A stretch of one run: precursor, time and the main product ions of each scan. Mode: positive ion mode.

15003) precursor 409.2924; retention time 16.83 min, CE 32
| Peak m/z | RelativeIntensity |
| ----- | ----- |
| 57.0697 | 26 |
| 70.9608 | 23 |
| 80.9475 | 100 |
| 150.0424 | 26 |
| 159.9675 | 27 |

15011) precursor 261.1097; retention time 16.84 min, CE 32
| Peak m/z | RelativeIntensity |
| ----- | ----- |
| 67.9353 | 27 |
| 187.0279 | 29 |
| 202.8700 | 45 |
| 217.0396 | 44 |
| 218.8658 | 29 |
| 219.8767 | 32 |
| 220.8806 | 100 |
| 247.0499 | 92 |

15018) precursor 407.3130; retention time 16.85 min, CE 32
| Peak m/z | RelativeIntensity |
| ----- | ----- |
| 80.9481 | 10 |
| 82.9447 | 5 |
| 82.9560 | 5 |
| 407.3171 | 100 |

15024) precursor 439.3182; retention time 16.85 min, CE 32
| Peak m/z | RelativeIntensity |
| ----- | ----- |
| 80.9475 | 3 |
| 184.0725 | 1 |
| 230.8894 | 1 |
| 267.2004 | 1 |
| 439.3196 | 100 |

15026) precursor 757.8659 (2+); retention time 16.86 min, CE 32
| Peak m/z | RelativeIntensity |
| ----- | ----- |
| 149.0452 | 11 |
| 184.0739 | 20 |
| 225.0426 | 10 |
| 239.0926 | 17 |
| 281.0510 | 12 |
| 291.8035 | 10 |
| 299.0609 | 63 |
| 302.7946 | 10 |
| 303.8077 | 11 |
| 307.8013 | 10 |
| 355.0703 | 11 |
| 359.0297 | 21 |
| 372.7178 | 13 |
| 374.7322 | 11 |
| 405.8746 | 18 |
| 415.0319 | 14 |
| 429.0914 | 13 |
| 435.9186 | 13 |
| 437.9180 | 10 |
| 439.9167 | 36 |
| 453.9248 | 17 |
| 503.1055 | 14 |
| 584.8940 | 15 |
| 594.8997 | 31 |
| 596.8965 | 30 |
| 597.8965 | 9 |
| 598.8909 | 100 |
| 599.8867 | 18 |
| 600.8800 | 12 |
| 612.9072 | 39 |
| 743.8769 | 12 |
| 757.8647 | 97 |
| 771.8638 | 13 |
| 915.8512 | 10 |
| 916.8398 | 31 |
| 917.8320 | 17 |

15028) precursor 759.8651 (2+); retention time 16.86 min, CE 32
| Peak m/z | RelativeIntensity |
| ----- | ----- |
| 149.0444 | 7 |
| 167.0548 | 5 |
| 184.0733 | 48 |
| 239.0925 | 6 |
| 276.9471 | 5 |
| 279.8052 | 5 |
| 281.0494 | 5 |
| 291.8068 | 9 |
| 299.0619 | 20 |
| 300.0604 | 11 |
| 302.7929 | 7 |
| 303.8071 | 6 |
| 307.8064 | 6 |
| 359.0261 | 7 |
| 360.0269 | 5 |
| 377.8781 | 7 |
| 397.9041 | 7 |
| 405.8714 | 11 |
| 423.8890 | 5 |
| 435.9182 | 11 |
| 437.9220 | 7 |
| 439.9147 | 33 |
| 440.9119 | 7 |
| 453.9290 | 11 |
| 538.8707 | 5 |
| 584.9034 | 9 |
| 596.8958 | 18 |
| 597.8901 | 9 |
| 598.8904 | 100 |
| 599.8946 | 35 |
| 600.8936 | 10 |
| 612.8851 | 7 |
| 755.8743 | 5 |
| 756.8660 | 5 |
| 757.8700 | 22 |
| 920.8228 | 10 |

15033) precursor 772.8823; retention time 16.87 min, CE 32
| Peak m/z | RelativeIntensity |
| ----- | ----- |
| 80.9476 | 56 |
| 184.0745 | 29 |
| 207.9487 | 23 |
| 291.8068 | 28 |
| 413.2625 | 91 |
| 414.2683 | 100 |
| 598.8893 | 35 |

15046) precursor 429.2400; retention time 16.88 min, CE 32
| Peak m/z | RelativeIntensity |
| ----- | ----- |
| 80.9481 | 31 |
| 155.0327 | 36 |
| 173.0421 | 100 |
| 189.0141 | 10 |
| 216.8271 | 14 |
| 235.0267 | 12 |
| 263.0582 | 12 |
| 285.1646 | 45 |
| 359.0318 | 26 |
| 391.7207 | 10 |
| 397.2920 | 87 |
| 429.2402 | 35 |

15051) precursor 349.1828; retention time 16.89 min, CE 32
| Peak m/z | RelativeIntensity |
| ----- | ----- |
| 80.9478 | 2 |
| 82.9437 | 1 |
| 139.0160 | 2 |
| 200.8785 | 2 |
| 216.8721 | 2 |
| 218.8896 | 3 |
| 272.9818 | 7 |
| 302.9474 | 2 |
| 320.9559 | 3 |
| 335.1144 | 1 |
| 349.1828 | 100 |

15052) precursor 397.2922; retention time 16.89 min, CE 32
| Peak m/z | RelativeIntensity |
| ----- | ----- |
| 80.9480 | 25 |
| 82.9456 | 6 |
| 155.0320 | 26 |
| 173.0424 | 100 |
| 191.0512 | 9 |
| 285.1688 | 42 |

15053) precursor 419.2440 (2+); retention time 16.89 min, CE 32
| Peak m/z | RelativeIntensity |
| ----- | ----- |
| 71.0859 | 67 |
| 80.3076 | 15 |
| 80.9482 | 31 |
| 84.6255 | 13 |
| 85.1013 | 44 |
| 107.0493 | 100 |
| 108.4209 | 16 |
| 119.7101 | 14 |
| 121.2876 | 14 |
| 134.0993 | 15 |
| 149.0239 | 92 |
| 149.0603 | 15 |
| 243.1357 | 13 |
| 339.2876 | 25 |
| 390.9499 | 20 |

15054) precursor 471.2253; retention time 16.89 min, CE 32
| Peak m/z | RelativeIntensity |
| ----- | ----- |
| 80.9481 | 100 |
| 82.9450 | 16 |
| 156.9950 | 19 |
| 215.8655 | 15 |
| 218.9948 | 39 |
| 246.9905 | 56 |
| 301.1412 | 12 |
| 302.7809 | 15 |
| 331.1184 | 13 |
| 359.1150 | 15 |
| 413.2654 | 62 |

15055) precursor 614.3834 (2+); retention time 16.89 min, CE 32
| Peak m/z | RelativeIntensity |
| ----- | ----- |
| 216.1330 | 100 |
| 276.1308 | 92 |
| 423.9069 | 83 |
| 721.3322 | 92 |

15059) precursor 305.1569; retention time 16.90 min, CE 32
| Peak m/z | RelativeIntensity |
| ----- | ----- |
| 51.9403 | 4 |
| 67.9351 | 6 |
| 68.9426 | 1 |
| 82.9444 | 1 |
| 83.9294 | 1 |
| 84.9374 | 2 |
| 90.9768 | 1 |
| 102.9478 | 2 |
| 131.9514 | 1 |
| 167.8620 | 1 |
| 184.8640 | 1 |
| 185.8732 | 1 |
| 201.8659 | 7 |
| 202.8734 | 17 |
| 203.8798 | 8 |
| 204.8835 | 1 |
| 216.8895 | 3 |
| 217.8590 | 2 |
| 218.8682 | 24 |
| 219.8759 | 9 |
| 220.8842 | 31 |
| 221.8856 | 3 |
| 230.8688 | 3 |
| 232.8828 | 1 |
| 233.8905 | 1 |
| 234.8987 | 6 |
| 236.8763 | 1 |
| 242.9055 | 4 |
| 248.8793 | 1 |
| 258.8426 | 1 |
| 259.8413 | 1 |
| 276.8528 | 3 |
| 277.8509 | 3 |
| 290.9625 | 8 |
| 291.9597 | 1 |
| 305.1581 | 100 |

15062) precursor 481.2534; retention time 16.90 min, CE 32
| Peak m/z | RelativeIntensity |
| ----- | ----- |
| 80.9473 | 11 |
| 90.0910 | 4 |
| 201.7957 | 3 |
| 481.2573 | 100 |

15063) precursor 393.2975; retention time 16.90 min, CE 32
| Peak m/z | RelativeIntensity |
| ----- | ----- |
| 281.1723 | 3 |
| 393.2979 | 100 |

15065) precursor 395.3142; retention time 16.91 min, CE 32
| Peak m/z | RelativeIntensity |
| ----- | ----- |
| 80.9479 | 58 |
| 106.0205 | 18 |
| 129.0252 | 19 |
| 159.1262 | 85 |
| 311.2088 | 100 |
| 340.2130 | 35 |

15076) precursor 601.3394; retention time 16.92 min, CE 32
| Peak m/z | RelativeIntensity |
| ----- | ----- |
| 58.9213 | 1 |
| 67.0548 | 2 |
| 67.9582 | 1 |
| 69.0699 | 1 |
| 72.9367 | 1 |
| 80.9481 | 3 |
| 81.0698 | 2 |
| 95.0855 | 2 |
| 107.0851 | 1 |
| 295.1630 | 1 |
| 329.1565 | 3 |
| 601.3376 | 100 |

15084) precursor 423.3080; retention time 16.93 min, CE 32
| Peak m/z | RelativeIntensity |
| ----- | ----- |
| 53.6276 | 20 |
| 54.1784 | 21 |
| 55.2263 | 22 |
| 74.2821 | 19 |
| 80.9481 | 100 |
| 88.4071 | 20 |
| 391.1917 | 28 |

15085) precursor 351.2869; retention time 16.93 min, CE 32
| Peak m/z | RelativeIntensity |
| ----- | ----- |
| 51.9403 | 6 |
| 67.9350 | 8 |
| 80.9480 | 16 |
| 82.9446 | 3 |
| 84.9382 | 9 |
| 102.9476 | 5 |
| 139.0163 | 7 |
| 184.8634 | 6 |
| 200.8592 | 7 |
| 201.8637 | 13 |
| 202.8734 | 62 |
| 203.8763 | 13 |
| 216.8909 | 8 |
| 217.8573 | 4 |
| 218.8685 | 62 |
| 219.8719 | 13 |
| 220.8839 | 59 |
| 221.8840 | 5 |
| 230.8691 | 10 |
| 232.8855 | 3 |
| 234.9001 | 8 |
| 242.9038 | 6 |
| 248.8793 | 3 |
| 258.8619 | 12 |
| 272.9849 | 5 |
| 274.9788 | 17 |
| 286.9332 | 8 |
| 304.9423 | 69 |
| 305.9470 | 10 |
| 318.9562 | 3 |
| 319.2262 | 3 |
| 322.9550 | 100 |
| 323.9497 | 13 |
| 336.9656 | 8 |
| 340.9627 | 10 |
| 351.2847 | 41 |

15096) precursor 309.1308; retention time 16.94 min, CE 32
| Peak m/z | RelativeIntensity |
| ----- | ----- |
| 55.9348 | 9 |
| 59.0769 | 5 |
| 72.9368 | 42 |
| 80.9466 | 8 |
| 84.9376 | 13 |
| 90.9480 | 8 |
| 90.9762 | 10 |
| 102.9482 | 9 |
| 144.9950 | 6 |
| 188.8574 | 8 |
| 190.8726 | 39 |
| 191.8801 | 20 |
| 206.8697 | 31 |
| 207.8776 | 12 |
| 208.8838 | 100 |
| 209.8865 | 9 |
| 210.8913 | 6 |
| 218.8670 | 12 |
| 220.8811 | 11 |
| 221.1534 | 10 |
| 222.8956 | 12 |
| 224.8794 | 20 |
| 226.8927 | 9 |
| 234.8607 | 6 |
| 236.8775 | 8 |
| 250.8943 | 6 |
| 252.8694 | 8 |
| 262.8927 | 14 |
| 262.9835 | 6 |
| 264.9076 | 12 |
| 276.9450 | 14 |
| 278.9206 | 6 |
| 280.8475 | 22 |
| 294.9580 | 41 |
| 302.8091 | 6 |
| 309.1300 | 60 |

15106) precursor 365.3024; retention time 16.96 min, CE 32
| Peak m/z | RelativeIntensity |
| ----- | ----- |
| 51.9402 | 3 |
| 80.9479 | 14 |
| 82.9445 | 4 |
| 90.9766 | 5 |
| 138.0545 | 5 |
| 158.9636 | 8 |
| 200.8566 | 8 |
| 202.8737 | 36 |
| 203.0530 | 4 |
| 203.8765 | 7 |
| 218.8686 | 67 |
| 219.8718 | 9 |
| 220.8841 | 27 |
| 221.2108 | 3 |
| 230.8664 | 6 |
| 302.7872 | 4 |
| 318.9200 | 17 |
| 336.9320 | 100 |
| 337.0060 | 2 |
| 337.9301 | 12 |
| 350.9472 | 5 |
| 365.3065 | 42 |

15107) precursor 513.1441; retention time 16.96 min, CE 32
| Peak m/z | RelativeIntensity |
| ----- | ----- |
| 57.0129 | 3 |
| 57.0180 | 2 |
| 80.9477 | 4 |
| 101.1298 | 2 |
| 116.9630 | 2 |
| 513.1432 | 100 |

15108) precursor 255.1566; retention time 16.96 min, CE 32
| Peak m/z | RelativeIntensity |
| ----- | ----- |
| 76.9326 | 30 |
| 80.9482 | 100 |
| 84.9597 | 12 |
| 87.0804 | 55 |
| 98.9839 | 22 |
| 125.0255 | 13 |
| 138.9065 | 15 |
| 148.8502 | 10 |
| 186.9365 | 13 |
| 196.9572 | 31 |
| 209.0144 | 15 |
| 212.8815 | 48 |
| 227.0248 | 27 |
| 241.0445 | 52 |

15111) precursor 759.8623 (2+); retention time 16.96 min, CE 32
| Peak m/z | RelativeIntensity |
| ----- | ----- |
| 125.0007 | 4 |
| 184.0734 | 100 |
| 203.8816 | 3 |
| 276.9469 | 5 |
| 279.8066 | 4 |
| 290.7989 | 5 |
| 291.8075 | 7 |
| 297.8153 | 4 |
| 303.8046 | 5 |
| 307.8036 | 5 |
| 313.7939 | 3 |
| 361.8489 | 4 |
| 377.8834 | 5 |
| 395.8857 | 4 |
| 397.9062 | 8 |
| 405.8782 | 11 |
| 435.9193 | 11 |
| 437.9168 | 4 |
| 439.9134 | 40 |
| 440.9181 | 7 |
| 453.9232 | 10 |
| 538.8768 | 5 |
| 556.8811 | 5 |
| 584.9060 | 6 |
| 596.8937 | 11 |
| 597.8958 | 4 |
| 598.8915 | 88 |
| 599.8896 | 36 |
| 600.8936 | 11 |
| 612.8941 | 6 |
| 613.8889 | 4 |
| 614.8954 | 3 |
| 757.8615 | 21 |
| 759.8654 | 7 |
| 920.8292 | 8 |
| 921.8268 | 4 |

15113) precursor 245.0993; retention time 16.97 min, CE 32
| Peak m/z | RelativeIntensity |
| ----- | ----- |
| 51.9403 | 3 |
| 57.0705 | 3 |
| 71.0856 | 3 |
| 84.9378 | 7 |
| 90.9764 | 6 |
| 102.9485 | 6 |
| 105.0338 | 17 |
| 106.0377 | 7 |
| 151.9217 | 16 |
| 152.9304 | 6 |
| 176.9252 | 6 |
| 178.9034 | 10 |
| 182.9407 | 6 |
| 183.0161 | 3 |
| 184.9527 | 19 |
| 198.9700 | 35 |
| 200.9503 | 3 |
| 201.0236 | 21 |
| 202.8743 | 9 |
| 203.8811 | 10 |
| 208.9545 | 4 |
| 212.9880 | 5 |
| 213.1107 | 11 |
| 215.0439 | 6 |
| 216.9819 | 12 |
| 217.8600 | 5 |
| 218.8683 | 23 |
| 219.8757 | 4 |
| 220.8845 | 15 |
| 226.9651 | 5 |
| 231.0419 | 17 |
| 234.9005 | 3 |
| 245.0977 | 100 |

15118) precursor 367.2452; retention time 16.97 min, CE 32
| Peak m/z | RelativeIntensity |
| ----- | ----- |
| 80.9480 | 12 |
| 81.0709 | 6 |
| 82.9449 | 7 |
| 95.0860 | 8 |
| 119.0863 | 6 |
| 133.1005 | 4 |
| 145.1021 | 9 |
| 147.1157 | 6 |
| 158.9656 | 5 |
| 159.1154 | 6 |
| 173.1323 | 6 |
| 218.8619 | 5 |
| 220.8686 | 6 |
| 320.9264 | 6 |
| 338.9279 | 14 |
| 367.2414 | 100 |

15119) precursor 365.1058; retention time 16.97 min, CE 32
| Peak m/z | RelativeIntensity |
| ----- | ----- |
| 80.9481 | 11 |
| 84.9383 | 4 |
| 90.9766 | 3 |
| 184.8651 | 4 |
| 200.8592 | 6 |
| 201.8661 | 4 |
| 202.8735 | 28 |
| 203.0536 | 3 |
| 203.8792 | 5 |
| 216.8908 | 4 |
| 218.8688 | 53 |
| 219.8734 | 6 |
| 220.8844 | 21 |
| 230.8696 | 7 |
| 264.2040 | 3 |
| 299.0077 | 3 |
| 300.9063 | 3 |
| 302.7816 | 5 |
| 318.9214 | 17 |
| 336.9322 | 100 |
| 337.9311 | 9 |
| 350.9486 | 4 |

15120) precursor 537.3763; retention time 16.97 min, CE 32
| Peak m/z | RelativeIntensity |
| ----- | ----- |
| 55.0169 | 2 |
| 80.9479 | 8 |
| 104.1082 | 4 |
| 200.1945 | 3 |
| 225.1108 | 4 |
| 277.1995 | 3 |
| 282.2824 | 3 |
| 537.3784 | 100 |

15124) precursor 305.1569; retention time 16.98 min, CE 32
| Peak m/z | RelativeIntensity |
| ----- | ----- |
| 51.9402 | 4 |
| 67.9350 | 7 |
| 68.9427 | 1 |
| 80.9476 | 1 |
| 83.9293 | 1 |
| 84.9374 | 2 |
| 90.9763 | 1 |
| 102.9474 | 2 |
| 183.8547 | 1 |
| 184.8622 | 1 |
| 185.8704 | 1 |
| 201.8652 | 7 |
| 202.8735 | 20 |
| 203.8801 | 6 |
| 204.8800 | 1 |
| 216.8894 | 3 |
| 217.8601 | 2 |
| 218.8677 | 23 |
| 219.8751 | 8 |
| 220.8839 | 32 |
| 220.9576 | 1 |
| 221.8833 | 3 |
| 230.8666 | 3 |
| 232.8829 | 2 |
| 234.8988 | 5 |
| 236.8781 | 2 |
| 242.9049 | 4 |
| 258.8429 | 1 |
| 259.8419 | 2 |
| 272.9521 | 1 |
| 273.0721 | 1 |
| 275.9312 | 1 |
| 276.8549 | 2 |
| 277.8509 | 3 |
| 290.9622 | 9 |
| 305.1579 | 100 |

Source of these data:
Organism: Homo sapiens
Mass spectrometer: Thermo Q Exactive HF-X Orbitrap
Sample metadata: birth outcome: Not-live birth; clinical group: low semen quality; material: seminal plasma; chromatography: Reversed phase; Acquity UPLC HSS T3 C18 (100 x 2.1mm, 1.8um)
Study: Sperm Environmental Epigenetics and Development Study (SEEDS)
